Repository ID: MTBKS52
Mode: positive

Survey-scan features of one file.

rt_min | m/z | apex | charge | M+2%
17.34 | 157.085 | 1.0e1 | - | -
17.35 | 215.127 | 2.3e1 | - | -
17.35 | 539.525 | 1.5e1 | - | -
17.36 | 636.629 | 2.8e1 | - | -
17.36 | 646.627 | 2.7e1 | - | -
17.36 | 554.563 | 2.6e1 | - | -
17.36 | 532.464 | 2.2e1 | - | -
17.36 | 184.987 | 9.1e0 | - | -
17.36 | 751.503 | 7.1e0 | - | -
17.36 | 110.019 | 5.1e0 | - | -
17.37 | 552.547 | 3.5e1 | - | -
17.37 | 536.521 | 3.0e1 | - | -
17.37 | 359.238 | 1.7e1 | - | -
17.37 | 149.934 | 1.5e1 | - | -
17.37 | 661.637 | 1.4e1 | - | -
17.37 | 549.510 | 1.4e1 | - | -
17.37 | 546.506 | 1.3e1 | - | -
17.37 | 400.316 | 8.1e0 | - | -
17.37 | 571.617 | 6.1e0 | - | -
17.38 | 604.582 | 3.7e1 | - | -
17.38 | 575.403 | 1.6e1 | - | -
17.38 | 617.593 | 1.3e1 | - | -
17.38 | 656.638 | 1.3e1 | - | -
17.38 | 708.735 | 8.1e0 | - | -
17.39 | 540.556 | 2.3e1 | - | -
17.39 | 352.346 | 2.2e1 | - | -
17.39 | 136.023 | 1.0e1 | - | -
17.39 | 352.796 | 5.1e0 | - | -
17.39 | 578.569 | 3.6e1 | - | -
17.39 | 124.089 | 2.1e1 | - | -
17.39 | 650.647 | 2.0e1 | - | -
17.39 | 569.577 | 1.7e1 | - | -
17.39 | 603.558 | 1.7e1 | - | -
17.39 | 250.177 | 1.4e1 | - | -
17.39 | 173.079 | 1.2e1 | - | -
17.40 | 443.327 | 3.5e1 | - | -
17.40 | 621.448 | 2.7e1 | - | -
17.40 | 111.019 | 1.5e1 | - | -
17.41 | 265.966 | 3.5e1 | - | -
17.41 | 158.966 | 3.0e1 | - | -
17.41 | 523.854 | 6.4e0 | - | -
17.42 | 217.109 | 3.5e1 | - | -
17.42 | 576.544 | 2.8e1 | - | -
17.42 | 551.538 | 1.4e1 | - | -
17.42 | 112.086 | 1.3e1 | - | -
17.42 | 623.633 | 1.3e1 | - | -
17.42 | 731.712 | 8.1e0 | - | -
17.43 | 566.564 | 4.2e1 | - | -
17.43 | 636.636 | 3.8e1 | - | -
17.43 | 648.654 | 2.5e1 | - | -
17.43 | 575.538 | 8.6e0 | - | -
17.44 | 594.586 | 3.8e1 | - | -
17.44 | 660.638 | 2.5e1 | - | -
17.44 | 591.563 | 1.6e1 | - | -
17.44 | 597.619 | 1.5e1 | - | -
17.44 | 692.682 | 1.2e1 | - | -
17.44 | 427.881 | 4.1e0 | - | -
17.45 | 581.588 | 2.0e1 | - | -
17.45 | 512.514 | 1.6e1 | - | -
17.45 | 250.184 | 1.5e1 | - | -
17.45 | 149.936 | 1.2e1 | - | -
17.45 | 770.776 | 6.1e0 | - | -
17.46 | 552.543 | 3.1e1 | - | -
17.46 | 487.354 | 2.6e1 | - | -
17.46 | 662.664 | 2.4e1 | - | -
17.46 | 560.514 | 2.3e1 | - | -
17.46 | 522.499 | 2.0e1 | - | -
17.46 | 173.076 | 1.9e1 | - | -
17.46 | 147.937 | 1.6e1 | - | -
17.46 | 170.091 | 6.1e0 | - | -
17.47 | 226.958 | 3.9e1 | - | -
17.47 | 564.548 | 3.5e1 | - | -
17.47 | 690.674 | 1.2e1 | - | -
17.47 | 401.936 | 9.6e0 | - | -
17.48 | 590.576 | 2.5e1 | - | -
17.48 | 453.773 | 7.1e0 | - | -
17.48 | 685.203 | 7.1e0 | - | -
17.49 | 129.988 | 2.8e1 | - | -
17.49 | 644.593 | 1.7e1 | - | -
17.49 | 541.555 | 1.3e1 | - | -
17.49 | 730.709 | 1.3e1 | - | -
17.49 | 551.541 | 1.3e1 | - | -
17.50 | 265.962 | 3.3e1 | - | -
17.50 | 141.964 | 2.5e1 | - | -
17.50 | 536.535 | 2.0e1 | - | -
17.50 | 678.683 | 1.7e1 | - | -
17.50 | 586.523 | 1.4e1 | - | -
17.50 | 651.664 | 1.1e1 | - | -
17.50 | 552.550 | 4.1e1 | - | -
17.50 | 413.277 | 2.7e1 | - | -
17.50 | 609.620 | 2.1e1 | - | -
17.50 | 685.466 | 7.8e0 | - | -
17.51 | 632.609 | 3.0e1 | 1 | -
17.51 | 562.531 | 3.0e1 | - | -
17.51 | 359.235 | 2.0e1 | - | -
17.51 | 605.580 | 2.0e1 | - | -
17.51 | 624.622 | 1.9e1 | - | -
17.51 | 674.669 | 1.7e1 | - | -
17.51 | 665.657 | 1.1e1 | - | -
17.52 | 624.633 | 2.0e1 | - | -
17.52 | 700.668 | 1.7e1 | - | -
17.52 | 430.918 | 1.7e1 | - | -
17.52 | 544.489 | 1.3e1 | - | -
17.52 | 464.414 | 7.1e0 | - | -
17.53 | 622.624 | 3.8e1 | - | -
17.53 | 597.609 | 1.4e1 | - | -
17.54 | 102.126 | 3.9e1 | - | -
17.54 | 538.529 | 2.6e1 | - | -
17.54 | 658.616 | 2.1e1 | - | -
17.54 | 588.558 | 1.8e1 | - | -
17.54 | 692.704 | 1.7e1 | - | -
17.54 | 250.181 | 1.3e1 | - | -
17.54 | 107.967 | 7.3e0 | - | -
17.55 | 608.608 | 3.6e1 | - | -
17.55 | 331.201 | 1.4e1 | - | -
17.55 | 355.283 | 1.4e1 | - | -
17.55 | 215.125 | 2.6e1 | - | -
17.55 | 506.454 | 1.5e1 | - | -
17.55 | 684.645 | 1.2e1 | - | -
17.55 | 171.144 | 7.1e0 | - | -
17.56 | 672.633 | 1.7e1 | - | -
17.56 | 625.640 | 1.2e1 | - | -
17.56 | 136.025 | 1.0e1 | - | -
17.56 | 110.017 | 5.2e0 | - | -
17.57 | 550.533 | 2.8e1 | - | -
17.57 | 339.350 | 2.4e1 | - | -
17.57 | 644.620 | 2.1e1 | - | -
17.57 | 496.476 | 1.4e1 | - | -
17.57 | 563.527 | 1.0e1 | - | -
17.58 | 182.191 | 4.1e1 | - | -
17.58 | 129.992 | 2.6e1 | - | -
17.59 | 650.649 | 2.1e1 | - | -
17.59 | 359.243 | 1.4e1 | - | -
17.59 | 547.489 | 9.1e0 | - | -
17.60 | 566.551 | 2.9e1 | - | -
17.60 | 662.666 | 2.6e1 | - | -
17.60 | 546.515 | 1.6e1 | - | -
17.60 | 611.606 | 1.2e1 | - | -
17.60 | 186.142 | 7.9e0 | - | -
17.61 | 145.985 | 3.2e1 | - | -
17.61 | 536.515 | 2.6e1 | - | -
17.61 | 548.535 | 2.3e1 | - | -
17.61 | 236.983 | 1.5e1 | - | -
17.61 | 661.649 | 1.3e1 | - | -
17.61 | 551.528 | 1.2e1 | - | -
17.62 | 576.536 | 2.8e1 | - | -
17.63 | 582.593 | 3.1e1 | - | -
17.63 | 636.643 | 3.0e1 | - | -
17.63 | 229.138 | 1.7e1 | - | -
17.63 | 870.763 | 1.6e1 | - | -
17.63 | 938.750 | 1.5e1 | - | -
17.64 | 498.906 | 4.2e1 | - | -
17.64 | 666.817 | 3.2e1 | - | -
17.64 | 129.988 | 3.1e1 | - | -
17.64 | 556.469 | 8.1e0 | - | -
17.65 | 604.578 | 3.3e1 | 1 | -
17.65 | 232.012 | 1.8e1 | - | -
17.65 | 482.453 | 1.7e1 | - | -
17.66 | 634.875 | 4.0e1 | - | -
17.66 | 524.513 | 2.5e1 | - | -
17.66 | 578.552 | 2.9e1 | - | -
17.66 | 673.876 | 2.0e1 | - | -
17.66 | 495.467 | 7.3e0 | - | -
17.66 | 650.857 | 6.1e0 | - | -
17.67 | 770.858 | 2.4e1 | - | -
17.67 | 662.647 | 2.2e1 | - | -
17.67 | 567.574 | 1.8e1 | - | -
17.67 | 124.084 | 1.0e1 | - | -
17.67 | 555.573 | 8.1e0 | - | -
17.67 | 503.422 | 8.1e0 | - | -
17.69 | 606.597 | 4.0e1 | - | -
17.69 | 660.643 | 2.2e1 | - | -
17.69 | 664.678 | 2.1e1 | - | -
17.69 | 663.657 | 1.9e1 | - | -
17.70 | 618.593 | 3.7e1 | - | -
17.70 | 469.930 | 2.9e1 | - | -
17.70 | 624.625 | 2.3e1 | - | -
17.71 | 674.664 | 2.1e1 | - | -
17.72 | 636.645 | 4.2e1 | - | -
17.72 | 580.575 | 4.1e1 | 1 | -
17.72 | 594.593 | 3.6e1 | - | -
17.72 | 217.105 | 2.8e1 | - | -
17.72 | 413.274 | 2.5e1 | - | -
17.72 | 526.519 | 2.2e1 | - | -
17.72 | 1080.259 | 1.0e1 | - | -
17.72 | 559.501 | 9.1e0 | - | -
17.73 | 576.547 | 3.5e1 | - | -
17.73 | 596.609 | 3.3e1 | - | -
17.73 | 607.594 | 2.6e1 | - | -
17.73 | 672.626 | 2.1e1 | - | -
17.73 | 522.499 | 2.0e1 | - | -
17.73 | 551.512 | 1.8e1 | - | -
17.73 | 102.129 | 1.6e1 | - | -
17.74 | 566.570 | 3.8e1 | - | -
17.74 | 578.562 | 3.5e1 | 1 | -
17.74 | 592.574 | 3.1e1 | - | -
17.74 | 646.622 | 2.2e1 | - | -
17.74 | 565.550 | 2.2e1 | - | -
17.74 | 574.532 | 2.1e1 | - | -
17.74 | 304.976 | 1.4e1 | - | -
17.74 | 529.440 | 1.2e1 | - | -
17.74 | 359.228 | 9.1e0 | - | -
17.75 | 634.622 | 3.1e1 | - | -
17.75 | 590.553 | 3.0e1 | - | -
17.75 | 650.656 | 2.7e1 | - | -
17.76 | 610.457 | 1.4e1 | - | -
17.76 | 399.305 | 1.1e1 | - | -
17.76 | 611.453 | 7.7e0 | - | -
17.77 | 507.461 | 8.1e0 | - | -
17.77 | 608.617 | 3.9e1 | - | -
17.77 | 620.602 | 3.5e1 | - | -
17.77 | 636.638 | 3.0e1 | - | -
17.77 | 524.521 | 2.2e1 | - | -
17.77 | 663.685 | 1.7e1 | - | -
17.77 | 518.460 | 1.2e1 | - | -
17.77 | 111.019 | 1.0e1 | - | -
17.80 | 622.638 | 3.6e1 | - | -
17.80 | 678.698 | 2.4e1 | - | -
17.83 | 178.995 | 3.3e1 | - | -
17.83 | 244.890 | 3.0e1 | - | -
17.83 | 387.818 | 2.8e1 | - | -
17.84 | 475.733 | 2.5e1 | - | -
17.85 | 280.914 | 2.7e1 | - | -
17.87 | 272.877 | 3.5e1 | - | -
17.87 | 124.956 | 2.6e1 | - | -
17.87 | 139.467 | 1.4e1 | - | -
17.88 | 253.910 | 3.8e1 | - | -
17.88 | 313.814 | 3.6e1 | - | -
17.88 | 425.779 | 3.5e1 | - | -
17.88 | 564.679 | 1.3e1 | - | -
17.88 | 294.866 | 3.4e1 | - | -
17.89 | 133.930 | 4.2e1 | - | -
17.89 | 434.715 | 3.3e1 | - | -
17.89 | 359.814 | 1.9e1 | - | -
17.90 | 176.971 | 2.2e1 | - | -
17.90 | 160.956 | 2.1e1 | - | -
17.90 | 217.858 | 1.4e1 | - | -
17.91 | 478.719 | 1.0e1 | - | -
17.92 | 200.997 | 2.2e1 | - | -
17.92 | 404.794 | 1.9e1 | - | -
17.93 | 126.960 | 3.0e1 | - | -
17.94 | 538.713 | 1.4e1 | - | -
17.94 | 151.953 | 1.2e1 | - | -
17.94 | 208.940 | 6.1e0 | - | -
17.94 | 112.955 | 3.9e1 | - | -
17.94 | 131.965 | 1.6e1 | - | -
17.95 | 409.798 | 1.3e1 | - | -
17.95 | 108.964 | 8.0e0 | - | -
17.96 | 144.984 | 3.5e1 | - | -
17.96 | 146.973 | 2.5e1 | - | -
17.96 | 185.926 | 1.0e1 | - | -
17.96 | 380.795 | 6.1e0 | - | -
17.97 | 110.520 | 3.5e1 | - | -
17.97 | 109.021 | 1.8e1 | - | -
17.97 | 136.463 | 1.3e1 | - | -
17.98 | 512.817 | 3.8e1 | - | -
17.98 | 152.996 | 2.3e1 | - | -
17.98 | 102.015 | 1.1e1 | - | -
17.99 | 115.968 | 3.5e1 | - | -
17.99 | 597.657 | 2.5e1 | - | -
17.99 | 139.001 | 2.0e1 | - | -
17.99 | 421.801 | 1.8e1 | - | -
17.99 | 103.958 | 1.4e1 | - | -
17.99 | 127.965 | 1.4e1 | - | -
17.99 | 125.470 | 1.0e1 | - | -
18.00 | 127.457 | 1.3e1 | - | -
18.00 | 687.623 | 4.1e0 | - | -
18.02 | 131.972 | 2.8e1 | - | -
18.02 | 238.370 | 1.8e1 | - | -
18.02 | 109.959 | 5.1e0 | - | -
18.04 | 263.871 | 3.7e1 | - | -
18.04 | 160.968 | 1.3e1 | - | -
18.04 | 435.722 | 1.2e1 | - | -
18.04 | 172.952 | 1.0e1 | - | -
18.05 | 244.874 | 3.1e1 | - | -
18.05 | 117.941 | 2.7e1 | - | -
18.05 | 144.981 | 2.2e1 | - | -
18.05 | 140.956 | 2.7e1 | - | -
18.05 | 361.792 | 1.8e1 | - | -
18.05 | 126.962 | 1.8e1 | - | -
18.05 | 200.415 | 8.1e0 | - | -
18.05 | 219.927 | 6.1e0 | - | -
18.06 | 512.829 | 3.4e1 | - | -
18.06 | 242.885 | 1.3e1 | - | -
18.07 | 285.897 | 2.5e1 | - | -
18.07 | 481.731 | 1.9e1 | - | -
18.07 | 137.968 | 1.0e1 | - | -
18.07 | 272.885 | 1.0e1 | - | -
18.08 | 288.888 | 2.5e1 | - | -
18.08 | 102.507 | 6.1e0 | - | -
18.08 | 142.829 | 5.1e0 | - | -
18.09 | 131.978 | 2.2e1 | - | -
18.09 | 176.975 | 1.5e1 | - | -
18.09 | 414.751 | 1.3e1 | - | -
18.09 | 302.902 | 1.1e1 | - | -
18.09 | 133.975 | 4.1e0 | - | -
18.10 | 244.877 | 2.6e1 | - | -
18.10 | 151.944 | 7.1e0 | - | -
18.11 | 112.015 | 2.6e1 | - | -
18.11 | 481.715 | 1.6e1 | - | -
18.11 | 160.970 | 1.2e1 | - | -
18.11 | 113.909 | 4.1e0 | - | -
18.12 | 147.966 | 3.5e1 | - | -
18.12 | 276.897 | 3.5e1 | - | -
18.12 | 241.884 | 3.1e1 | - | -
18.12 | 525.712 | 1.7e1 | - | -
18.12 | 262.862 | 1.6e1 | - | -
18.12 | 103.952 | 9.7e0 | - | -
18.13 | 361.800 | 1.6e1 | - | -
18.13 | 114.643 | 9.1e0 | - | -
18.14 | 318.788 | 3.4e1 | - | -
18.14 | 480.714 | 2.9e1 | - | -
18.14 | 218.873 | 1.7e1 | - | -
18.14 | 245.873 | 1.1e1 | - | -
18.15 | 509.723 | 2.7e1 | - | -
18.15 | 109.019 | 1.0e1 | - | -
18.15 | 238.365 | 8.1e0 | - | -
18.16 | 597.635 | 1.3e1 | - | -
18.16 | 108.964 | 1.0e1 | - | -
18.16 | 316.797 | 8.2e0 | - | -
18.16 | 100.017 | 7.0e0 | - | -
18.16 | 685.606 | 4.1e0 | - | -
18.16 | 142.466 | 3.0e0 | - | -
18.16 | 668.584 | 5.1e0 | - | -
18.17 | 152.998 | 7.1e0 | - | -
18.17 | 148.471 | 4.8e0 | - | -
18.18 | 171.992 | 1.8e1 | - | -
18.18 | 272.901 | 1.5e1 | - | -
18.18 | 131.934 | 1.1e1 | - | -
18.18 | 172.954 | 5.3e0 | - | -
18.19 | 330.815 | 5.1e0 | - | -
18.21 | 140.996 | 1.4e1 | - | -
18.21 | 144.982 | 1.3e1 | - | -
18.21 | 110.976 | 4.1e0 | - | -
18.21 | 671.627 | 4.1e0 | - | -
18.21 | 256.890 | 2.6e1 | - | -
18.21 | 107.957 | 7.1e0 | - | -
18.22 | 241.881 | 3.2e1 | - | -
18.22 | 248.869 | 1.5e1 | - | -
18.23 | 131.973 | 1.2e1 | - | -
18.23 | 108.967 | 6.1e0 | - | -
18.23 | 110.521 | 6.1e0 | - | -
18.24 | 112.021 | 1.6e1 | - | -
18.24 | 264.874 | 1.2e1 | - | -
18.24 | 118.952 | 7.8e0 | - | -
18.25 | 146.929 | 7.4e0 | - | -
18.25 | 101.966 | 5.1e0 | - | -
18.25 | 102.010 | 4.9e0 | - | -
18.26 | 111.973 | 4.2e1 | - | -
18.26 | 276.902 | 2.3e1 | - | -
18.27 | 112.518 | 3.0e0 | - | -
18.28 | 140.945 | 6.5e0 | - | -
18.28 | 141.866 | 3.0e0 | - | -
18.28 | 142.538 | 3.0e0 | - | -
18.29 | 193.919 | 1.4e1 | - | -
18.29 | 178.991 | 4.1e0 | - | -
18.29 | 499.704 | 3.0e0 | - | -
18.30 | 241.887 | 3.1e1 | - | -
18.30 | 111.017 | 2.4e1 | - | -
18.30 | 325.854 | 4.1e0 | - | -
18.31 | 112.963 | 2.0e1 | - | -
18.31 | 100.507 | 1.3e1 | - | -
18.31 | 140.997 | 1.1e1 | - | -
18.32 | 297.076 | 3.0e0 | - | -
18.32 | 138.964 | 6.1e0 | - | -
18.32 | 278.901 | 5.1e0 | - | -
18.32 | 144.939 | 5.1e0 | - | -
18.33 | 361.793 | 9.1e0 | - | -
18.33 | 100.016 | 3.1e0 | - | -
18.33 | 101.008 | 3.0e0 | - | -
18.33 | 143.457 | 3.0e0 | - | -
18.34 | 118.945 | 1.4e1 | - | -
18.34 | 169.983 | 9.1e0 | - | -
18.34 | 253.864 | 6.1e0 | - | -
18.34 | 105.967 | 4.1e0 | - | -
18.35 | 115.971 | 2.3e1 | - | -
18.35 | 304.896 | 2.1e1 | - | -
18.35 | 126.968 | 2.0e1 | - | -
18.35 | 276.894 | 1.8e1 | - | -
18.36 | 259.889 | 2.5e1 | - | -
18.36 | 146.940 | 1.2e1 | - | -
18.36 | 125.969 | 1.1e1 | - | -
18.36 | 236.951 | 8.1e0 | - | -
18.36 | 103.953 | 4.1e0 | - | -
18.36 | 224.907 | 3.0e0 | - | -
18.38 | 118.940 | 2.0e1 | - | -
18.38 | 100.933 | 1.0e1 | - | -
18.38 | 145.929 | 2.9e1 | - | -
18.38 | 435.709 | 3.0e0 | - | -
18.38 | 488.712 | 3.0e0 | - | -
18.39 | 152.963 | 4.1e0 | - | -
18.40 | 287.893 | 3.1e1 | - | -
18.40 | 117.937 | 2.3e1 | - | -
18.40 | 124.953 | 7.1e0 | - | -
18.40 | 169.979 | 7.1e0 | - | -
18.41 | 363.795 | 2.0e1 | - | -
18.41 | 303.889 | 1.9e1 | - | -
18.41 | 409.789 | 6.1e0 | - | -
18.42 | 195.914 | 6.1e0 | - | -
18.43 | 101.957 | 5.1e0 | - | -
